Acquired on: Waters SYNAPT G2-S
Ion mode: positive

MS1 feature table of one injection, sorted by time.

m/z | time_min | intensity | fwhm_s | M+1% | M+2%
565.312 | 15.57 | 4.8e4 | 22 | 28 | 6
721.475 | 15.57 | 3.0e4 | 17 | 45 | 11
737.449 | 15.57 | 2.2e4 | 17 | 44 | -
799.525 | 15.57 | 2.1e4 | 42 | 27 | -
808.508 | 15.57 | 1.3e4 | 22 | 52 | -
627.532 | 15.57 | 8.0e3 | 21 | 39 | -
719.459 | 15.57 | 7.6e3 | 21 | 37 | -
725.553 | 15.57 | 7.0e3 | 21 | 37 | -
834.522 | 15.57 | 5.8e3 | 25 | - | -
836.535 | 15.57 | 5.4e3 | 22 | - | -
735.433 | 15.57 | 5.1e3 | 17 | - | -
832.509 | 15.57 | 4.9e3 | 47 | - | -
782.023 | 15.57 | 1.9e3 | 30 | - | -
583.322 | 15.65 | 4.7e4 | 22 | 29 | 6
421.270 | 15.65 | 5.2e3 | 21 | - | -
548.294 | 15.65 | 5.2e3 | 21 | - | -
812.540 | 15.65 | 4.9e3 | 38 | - | -
118.087 | 15.65 | 4.7e3 | 26 | - | -
784.509 | 15.65 | 2.9e3 | 64 | - | -
639.284 | 15.71 | 3.2e4 | 30 | 29 | 6
478.328 | 15.71 | 3.1e4 | 14 | - | -
526.312 | 15.71 | 1.4e4 | 17 | 23 | -
508.301 | 15.71 | 6.7e3 | 17 | - | -
625.363 | 15.71 | 2.4e3 | 17 | - | -
140.068 | 15.79 | 2.3e3 | 17 | - | -
413.265 | 15.79 | 2.3e3 | 17 | - | -
462.266 | 15.79 | 1.8e3 | 42 | - | -
827.092 | 15.91 | 1.3e4 | 12 | - | -
827.531 | 15.91 | 8.4e3 | 30 | - | -
763.449 | 15.91 | 7.9e3 | 21 | - | -
826.889 | 15.91 | 6.5e3 | 17 | - | -
791.797 | 15.91 | 5.2e3 | 21 | - | -
762.381 | 15.91 | 4.7e3 | 17 | - | -
808.633 | 15.91 | 3.5e3 | 21 | - | -
122.964 | 15.91 | 3.3e3 | 26 | - | -
837.864 | 15.91 | 3.2e3 | 24 | - | -
113.964 | 16.00 | 2.7e4 | 21 | - | -
814.272 | 16.00 | 1.5e4 | 14 | - | -
814.404 | 16.00 | 1.4e4 | 26 | - | -
814.335 | 16.00 | 1.3e4 | 17 | - | -
